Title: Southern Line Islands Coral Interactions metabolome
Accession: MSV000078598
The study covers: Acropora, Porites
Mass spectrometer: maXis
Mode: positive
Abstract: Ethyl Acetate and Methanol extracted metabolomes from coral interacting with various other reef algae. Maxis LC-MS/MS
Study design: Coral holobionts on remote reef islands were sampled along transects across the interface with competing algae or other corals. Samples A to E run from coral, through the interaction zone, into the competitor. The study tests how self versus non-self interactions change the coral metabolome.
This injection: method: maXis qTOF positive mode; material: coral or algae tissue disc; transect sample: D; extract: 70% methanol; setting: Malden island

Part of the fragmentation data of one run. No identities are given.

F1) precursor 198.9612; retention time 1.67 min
msms:
  116.935: 20
  118.878: 15
  120.958: 39
  132.961: 23
  134.939: 57
  138.936: 23
  138.955: 44
  139.952: 31
  140.961: 28
  148.953: 49
  156.962: 100
  158.975: 36
  174.970: 44
  176.973: 30
  178.938: 18
  187.109: 34
  192.981: 31

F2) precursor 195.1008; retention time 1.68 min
msms:
  54.961: 14
  107.072: 27
  111.012: 28
  117.929: 31
  119.970: 33
  125.937: 34
  134.939: 38
  135.938: 9
  138.965: 100
  139.916: 34
  140.958: 28
  141.074: 39
  156.964: 30
  159.992: 34
  168.925: 6
  174.972: 32

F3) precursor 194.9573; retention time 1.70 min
msms:
  87.939: 50
  104.993: 35
  107.088: 32
  109.959: 41
  117.919: 9
  118.950: 44
  120.927: 37
  122.008: 47
  122.949: 27
  128.984: 41
  138.948: 46
  148.949: 42
  152.960: 51
  154.896: 32
  154.985: 30
  156.959: 12
  157.013: 44
  157.033: 37
  161.087: 29
  167.988: 48
  170.954: 42
  174.973: 100

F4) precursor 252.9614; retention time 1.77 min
msms:
  109.008: 35
  140.980: 37
  144.913: 35
  174.906: 33
  180.183: 31
  182.994: 41
  191.932: 35
  197.872: 45
  198.928: 100
  200.919: 31
  200.924: 26
  202.043: 33
  204.936: 35
  207.248: 26
  208.922: 27
  217.923: 35
  218.939: 42
  224.916: 33
  234.952: 54
  235.939: 30
  236.949: 36
  239.923: 52

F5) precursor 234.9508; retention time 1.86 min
msms:
  113.961: 35
  114.071: 50
  115.004: 33
  130.999: 34
  156.976: 33
  177.002: 29
  178.909: 27
  183.981: 33
  186.927: 27
  188.949: 31
  188.976: 29
  191.918: 43
  194.924: 31
  194.958: 33
  198.931: 64
  199.143: 34
  200.925: 27
  212.975: 30
  216.939: 100
  218.935: 28
  222.932: 40
  234.954: 81

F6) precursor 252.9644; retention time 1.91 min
msms:
  100.934: 42
  106.063: 31
  134.097: 31
  143.036: 34
  164.965: 22
  166.022: 32
  167.918: 35
  173.139: 41
  174.988: 36
  179.106: 31
  180.919: 39
  184.972: 34
  187.039: 27
  190.210: 35
  196.916: 11
  198.928: 92
  199.916: 18
  200.927: 32
  216.937: 100
  217.260: 19
  234.946: 95
  250.864: 38

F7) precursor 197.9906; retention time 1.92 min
msms:
  107.092: 47
  113.938: 34
  116.973: 30
  116.993: 32
  122.946: 32
  129.072: 32
  134.946: 36
  136.933: 28
  140.955: 72
  152.952: 65
  154.982: 47
  157.932: 49
  157.962: 30
  158.969: 46
  158.973: 39
  164.960: 43
  165.082: 35
  168.977: 30
  174.974: 100
  176.975: 29
  193.933: 37
  195.002: 40

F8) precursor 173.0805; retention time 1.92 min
msms:
  106.993: 41
  111.955: 57
  115.975: 63
  116.935: 72
  116.952: 49
  116.977: 100
  131.925: 48
  132.903: 51
  133.926: 56
  134.944: 56
  136.065: 59
  136.982: 57
  137.964: 39
  138.953: 81
  147.092: 52
  148.030: 44
  150.980: 61
  152.955: 52
  156.921: 49
  156.958: 89
  157.021: 48
  170.954: 47

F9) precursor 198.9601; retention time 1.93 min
msms:
  100.936: 21
  102.950: 29
  115.990: 27
  116.061: 8
  116.935: 25
  117.932: 31
  120.951: 21
  122.948: 27
  122.971: 27
  134.940: 31
  138.951: 84
  139.028: 5
  141.952: 29
  150.953: 33
  156.968: 29
  157.960: 10
  158.954: 23
  166.960: 21
  174.968: 100
  176.975: 47
  177.122: 14

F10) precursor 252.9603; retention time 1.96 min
msms:
  93.058: 17
  123.112: 22
  137.098: 17
  140.161: 33
  149.937: 26
  168.966: 18
  173.934: 25
  181.921: 17
  195.837: 23
  198.932: 21
  199.845: 18
  201.916: 17
  201.947: 24
  205.923: 18
  208.929: 19
  209.953: 22
  216.942: 21
  217.936: 16
  218.935: 38
  233.962: 21
  234.943: 100
  235.952: 20

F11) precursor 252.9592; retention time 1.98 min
msms:
  92.020: 25
  120.957: 22
  125.982: 23
  134.983: 20
  150.967: 20
  160.900: 22
  163.960: 28
  164.921: 30
  165.904: 26
  171.968: 25
  173.066: 28
  174.988: 23
  175.918: 25
  188.974: 24
  191.937: 28
  192.097: 25
  198.933: 72
  200.929: 40
  216.934: 25
  218.920: 27
  234.952: 100
  236.947: 26

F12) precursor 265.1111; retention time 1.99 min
msms:
  96.100: 47
  116.931: 30
  136.919: 47
  143.000: 47
  147.010: 54
  152.952: 46
  154.928: 48
  156.888: 37
  161.906: 45
  178.129: 53
  182.938: 34
  184.889: 72
  191.899: 37
  198.933: 100
  199.930: 36
  209.933: 34
  216.905: 37
  216.937: 32
  231.867: 46
  234.953: 42
